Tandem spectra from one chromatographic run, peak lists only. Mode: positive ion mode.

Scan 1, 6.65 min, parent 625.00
strong (>30%): 303.168
medium (5-30%): 461.142 304.172 265.107 447.292 373.219 207.066 159.081 149.024 462.145 313.181

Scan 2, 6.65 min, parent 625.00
strong (>30%): 303.169
medium (5-30%): 461.143 304.173 447.293 265.108 207.066
weak (<5%): 159.081 149.024 89.035 373.218 462.146

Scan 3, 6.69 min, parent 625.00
strong (>30%): 303.169
medium (5-30%): 447.293 304.172 557.221 448.296
weak (<5%): 285.158 303.345

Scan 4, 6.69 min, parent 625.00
strong (>30%): 303.168 447.293
medium (5-30%): 304.172 448.296 557.221 285.158 386.193
weak (<5%): 375.301 373.203

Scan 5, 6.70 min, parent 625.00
strong (>30%): 447.293 303.168
medium (5-30%): 448.297 285.158 386.194 304.172 557.222 112.113 207.066 84.960 391.185 373.205 201.047
weak (<5%): 461.271 279.094 417.245 345.210 149.024 323.150

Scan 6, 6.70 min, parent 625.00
strong (>30%): 447.293
medium (5-30%): 448.297 303.169 386.194 112.112 285.157 207.066 373.205
weak (<5%): 84.960 149.024 391.186 187.076 345.212 417.246 279.094 461.270

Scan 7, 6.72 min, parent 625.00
strong (>30%): 447.293
medium (5-30%): 448.297 112.113 209.201 345.215 407.112 287.174 373.201 348.301 207.066
weak (<5%): 149.024

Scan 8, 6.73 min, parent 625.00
strong (>30%): 447.293 287.174
medium (5-30%): 448.297 209.202 112.113 345.215 331.236 348.302 407.112 288.178 373.202
weak (<5%): 207.066

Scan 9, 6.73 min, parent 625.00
strong (>30%): 287.173 447.293
medium (5-30%): 331.236 288.177 448.296 209.202 112.112 345.215 348.301 101.035 210.149
weak (<5%): 407.111

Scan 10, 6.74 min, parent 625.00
strong (>30%): 287.174 447.293 331.236
medium (5-30%): 288.179 448.297 101.035 183.113 210.150 209.202 265.192 112.113 332.239
weak (<5%): 345.215 348.302 205.095

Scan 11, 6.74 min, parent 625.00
strong (>30%): 287.174
medium (5-30%): 447.293 331.236 288.177 101.035 183.113 265.192
weak (<5%): 448.297

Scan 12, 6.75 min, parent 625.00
strong (>30%): 287.174
medium (5-30%): 288.177 447.293 101.035 331.236 183.113
weak (<5%): 265.192

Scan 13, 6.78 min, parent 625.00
strong (>30%): 287.174
medium (5-30%): 511.158 288.177 447.293 265.108
weak (<5%): 512.161

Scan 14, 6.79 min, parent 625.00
strong (>30%): 511.158 287.174 265.108
medium (5-30%): 512.161 447.293 149.024 288.177 207.066 166.123 266.111 448.297 101.035
weak (<5%): 513.164 183.114 491.319

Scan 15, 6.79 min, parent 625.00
strong (>30%): 511.158 265.108 287.173
medium (5-30%): 512.161 149.024 447.293 207.065 166.123 266.111 288.177 513.164

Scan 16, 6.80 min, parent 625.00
strong (>30%): 511.158 265.108
medium (5-30%): 512.161 149.024 207.066 447.293 287.174 266.111 166.123
weak (<5%): 513.164 329.138

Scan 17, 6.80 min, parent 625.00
strong (>30%): 511.158 265.107
medium (5-30%): 512.161 149.024 207.066 447.293 287.174 266.111 329.137 513.164
weak (<5%): 491.318 166.123

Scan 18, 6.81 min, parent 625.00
strong (>30%): 511.158 265.108
medium (5-30%): 512.161 149.024 207.065 447.293 359.184 375.215 329.137 491.318
weak (<5%): 266.111 513.165 287.174

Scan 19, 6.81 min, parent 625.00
strong (>30%): 511.158 265.107
medium (5-30%): 359.183 512.161 207.066 149.024 447.293 375.214 491.319 329.137 453.117 373.199 360.187 159.117
weak (<5%): 270.243 266.111 513.163

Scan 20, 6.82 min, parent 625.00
strong (>30%): 511.158 359.183 265.108
medium (5-30%): 512.161 207.066 149.024 447.293 360.187 159.117 491.319 453.116 373.199 375.214
weak (<5%): 329.136 266.112 513.164

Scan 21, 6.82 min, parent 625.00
strong (>30%): 511.158 359.183
medium (5-30%): 265.107 512.161 207.065 149.024 360.187 447.292 159.117 491.319 453.115
weak (<5%): 373.199 513.164 266.111 305.100

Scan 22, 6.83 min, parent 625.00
strong (>30%): 511.158 359.183 265.107
medium (5-30%): 512.161 207.065 149.023 360.187 159.117 447.292 453.116 491.319
weak (<5%): 513.163 305.101 266.111 373.200

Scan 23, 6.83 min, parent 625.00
strong (>30%): 511.158 359.183
medium (5-30%): 265.108 207.066 512.161 149.023 360.187 159.117 201.047 453.116 491.319 447.292 279.094
weak (<5%): 266.111 305.100 513.164

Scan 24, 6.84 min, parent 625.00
strong (>30%): 511.158
medium (5-30%): 265.108 207.066 359.183 512.161 149.024 201.047 279.094 491.319 453.116 447.293 373.199
weak (<5%): 159.117 360.187 513.166 535.345 339.177 325.110 305.099 266.111

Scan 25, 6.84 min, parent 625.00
strong (>30%): 511.158
medium (5-30%): 265.108 207.066 512.161 149.024 279.094 359.184 201.047 373.199 491.320 447.293 453.116 535.345
weak (<5%): 445.278 513.166 305.100 325.112 266.112 339.178 301.076 505.299

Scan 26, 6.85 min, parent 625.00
strong (>30%): 511.158 373.199 207.065
medium (5-30%): 265.107 149.024 512.161 201.047 279.094 274.274 453.116 359.183 491.318 447.293 535.345 374.202 445.277 317.219 301.076 329.210 287.199
weak (<5%): 305.100 84.960

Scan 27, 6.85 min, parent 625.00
strong (>30%): 511.158 373.199 207.066 149.024 274.275 265.108 453.115
medium (5-30%): 512.161 279.094 201.047 374.202 317.220 491.318 297.040 329.210 535.346 447.293 287.200 355.083 445.277 189.055 454.119

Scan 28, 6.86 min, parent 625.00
strong (>30%): 511.157 453.115 274.274 149.024 373.198 207.066 265.107
medium (5-30%): 297.039 512.161 355.081 289.189 454.119 189.055 317.220 413.123 201.047 279.094 374.202 275.278 475.097 329.209 256.264

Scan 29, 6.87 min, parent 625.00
strong (>30%): 453.116 149.024 511.158 274.275 207.066 297.040 355.082 265.108
medium (5-30%): 289.189 373.199 189.055 454.119 413.123 512.162 475.098 121.029 317.220 275.278 229.047 256.265 469.082 208.069

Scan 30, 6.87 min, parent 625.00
strong (>30%): 453.116 149.024 207.066 289.189 297.040 274.275 511.158 355.082
medium (5-30%): 454.119 189.055 265.108 413.124 475.098 373.199 121.029 512.162 290.193 298.043 356.085 275.278 469.082 229.048

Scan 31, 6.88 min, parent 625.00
strong (>30%): 453.116 149.024 289.189 297.040 207.066 355.082
medium (5-30%): 189.055 454.119 413.123 274.275 511.158 265.108 290.193 121.029 475.098 356.085 298.043 150.027 229.048 469.082 208.070 512.161

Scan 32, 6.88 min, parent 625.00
strong (>30%): 453.116 289.190 149.024 297.040 207.066 355.082
medium (5-30%): 454.119 189.055 413.124 290.193 265.108 511.158 274.275 121.029 475.098 298.043 356.085 150.027 229.048 469.082 414.127 208.069

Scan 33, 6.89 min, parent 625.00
strong (>30%): 289.189 453.116 149.024 297.040 207.066
medium (5-30%): 355.082 454.119 189.055 413.124 290.193 265.108 121.029 475.098 511.158 298.043 356.085 274.275
weak (<5%): 150.027 229.048 469.082 414.127

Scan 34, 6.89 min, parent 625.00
strong (>30%): 289.189 453.116 149.024
medium (5-30%): 297.040 207.065 355.081 290.193 454.119 413.123 189.055 475.097 265.107 121.029 286.180

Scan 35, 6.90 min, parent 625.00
strong (>30%): 289.189
medium (5-30%): 453.116 149.024 290.193 297.040 207.066 355.081 454.119 286.180 413.124 189.055

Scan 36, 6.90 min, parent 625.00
strong (>30%): 289.189
medium (5-30%): 453.116 290.192 149.024 286.180 207.066 297.040
weak (<5%): 355.082

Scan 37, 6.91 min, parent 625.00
strong (>30%): 289.189
medium (5-30%): 290.192 453.116 149.024 286.181
weak (<5%): 207.066

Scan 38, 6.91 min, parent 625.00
strong (>30%): 289.189
medium (5-30%): 290.193 453.116 149.024 207.066
weak (<5%): 286.181 511.158 297.040

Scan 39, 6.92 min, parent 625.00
strong (>30%): 289.189
medium (5-30%): 453.116 290.192 149.024 207.066 297.040 355.081 454.119

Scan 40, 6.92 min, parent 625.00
strong (>30%): 289.190 453.116 149.024
medium (5-30%): 207.066 290.192 297.040 355.081 454.119 413.123 189.055 475.097 265.108 121.029 511.157 327.143
weak (<5%): 289.361 229.048

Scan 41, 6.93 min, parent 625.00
strong (>30%): 453.116 289.189 149.024 207.065
medium (5-30%): 297.040 355.081 454.119 290.192 413.123 189.055 475.097 121.029 265.107 327.142 229.047 150.027
weak (<5%): 356.085 298.043 579.371 469.081 208.069 511.158

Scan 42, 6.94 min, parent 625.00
strong (>30%): 453.116 289.189 149.024 207.066
medium (5-30%): 297.040 355.081 454.119 413.123 189.055 475.098 265.108 121.029 290.192 229.048 150.027 339.157
weak (<5%): 327.142 356.085 579.370 469.082 298.043

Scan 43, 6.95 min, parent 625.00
strong (>30%): 453.116 149.024 207.066
medium (5-30%): 297.040 289.189 355.081 454.119 413.123 189.055 475.098 121.029 265.107 339.157 579.370 229.047 469.081 150.027
weak (<5%): 535.345 290.193 298.043 356.085 623.398

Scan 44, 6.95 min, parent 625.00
strong (>30%): 453.116 149.024 207.066
medium (5-30%): 297.040 355.082 454.119 413.124 289.190 475.098 189.055 121.029 265.107 579.371 229.048 150.027
weak (<5%): 469.082 225.197 623.397 535.345

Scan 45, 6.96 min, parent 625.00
strong (>30%): 453.116 149.024 207.066
medium (5-30%): 297.040 355.082 454.119 225.197 413.124 475.098 189.055 121.029 265.107 100.112 289.189 174.092 579.370 202.086 143.118 229.048 415.221 623.396 365.172

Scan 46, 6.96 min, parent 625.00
strong (>30%): 453.116 225.197 149.024 207.066
medium (5-30%): 100.113 297.040 355.082 454.120 143.118 174.092 413.124 202.087 475.098 189.055 121.029 265.106 226.200 83.086 365.173 84.082 579.371 289.189

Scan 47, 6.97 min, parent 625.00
strong (>30%): 225.197 453.116 100.113 149.024 143.118
medium (5-30%): 207.066 226.200 84.082 299.174 83.086 297.040 174.092 202.087 355.082 247.179 454.120 413.125 365.173 475.098 121.030 579.372 371.183

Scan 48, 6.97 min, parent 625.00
strong (>30%): 225.197 100.112 143.118
medium (5-30%): 299.174 453.116 226.200 84.082 149.024 83.086 247.179 373.199 207.066 174.092 202.087 371.184 297.040 623.398 469.147
weak (<5%): 579.371 329.280 300.177 365.172

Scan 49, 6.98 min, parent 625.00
strong (>30%): 225.197 100.112 299.173 143.118
medium (5-30%): 226.200 373.199 83.086 84.082 247.179 371.183 469.148 300.177 149.024 453.115 217.096
weak (<5%): 623.398 207.066 61.040 579.371 202.086 113.035 329.281

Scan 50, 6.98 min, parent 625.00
strong (>30%): 225.197 299.174 100.112 143.118
medium (5-30%): 373.199 226.200 83.086 247.179 84.082 300.177 469.147 371.183 217.096 113.035 623.398
weak (<5%): 149.024 374.203 61.040 579.372 207.066

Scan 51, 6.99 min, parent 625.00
strong (>30%): 225.197 299.173 100.112 373.199 143.118
medium (5-30%): 226.200 83.086 469.147 300.177 371.183 198.222 247.179 258.244 84.082 217.095 374.202 113.035 497.143 623.397
weak (<5%): 149.024 579.371 207.065

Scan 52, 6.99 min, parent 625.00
strong (>30%): 225.197 299.173 373.199 100.113 198.222 143.118
medium (5-30%): 258.243 226.200 300.176 83.086 371.183 469.147 497.143 374.203 217.095 247.178 113.035 623.397 149.024 579.371 375.209 207.065

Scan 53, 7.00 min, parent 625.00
strong (>30%): 198.222 225.197 299.174 258.243 373.199 100.112
medium (5-30%): 143.118 497.142 371.184 300.177 374.202 199.226 226.200 469.148 83.086 259.246 149.024 375.211 623.398 207.066 579.372 217.096

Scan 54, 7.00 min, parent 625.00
strong (>30%): 198.222 258.243 299.174 373.199 225.197
medium (5-30%): 497.143 100.112 199.226 259.247 143.118 623.397 375.213 149.024 207.066 371.184 374.201 579.372 300.176 83.086 469.149 279.095 84.960

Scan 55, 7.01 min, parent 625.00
strong (>30%): 198.222 258.243
medium (5-30%): 373.199 299.174 225.197 497.143 199.225 623.398 270.243 259.247 375.213 207.066 149.024 100.113 579.371 116.070 279.094 84.960 201.047 265.108 371.184 413.125

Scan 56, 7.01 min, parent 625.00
strong (>30%): 270.243 116.071 198.222 330.264 258.243
medium (5-30%): 271.246 373.199 623.397 497.143 207.066 331.268 149.024 199.226 579.371 299.173 375.215 305.183 225.197 279.093 84.960 201.047 259.246

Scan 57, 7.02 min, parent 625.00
strong (>30%): 330.265 270.244 116.071
medium (5-30%): 331.268 198.222 271.247 258.243 74.060 305.183
weak (<5%): 623.398

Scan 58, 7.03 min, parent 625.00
strong (>30%): 270.244 116.071 330.265
medium (5-30%): 271.246 331.268 74.060
weak (<5%): 352.246

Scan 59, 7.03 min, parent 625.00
strong (>30%): 270.244 116.071 330.265
medium (5-30%): 271.247 331.268
weak (<5%): 74.060

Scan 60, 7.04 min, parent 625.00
strong (>30%): 270.243 116.071 330.265
medium (5-30%): 271.247 331.268

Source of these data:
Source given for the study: cover crops
Study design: Root exudates of 19 cover crop species grown hydroponically were profiled by LC-MS/MS in DIA mode. The design compares exudate chemistry across crop species, with three replicates per species plus QC, prep and water blanks.
Sample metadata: material: root exudate; method: UPLC T3 column, positive mode, Q-TOF DIA; setting: hydroponic
Data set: CoverCrop RootExudates LCMS/MS DIA
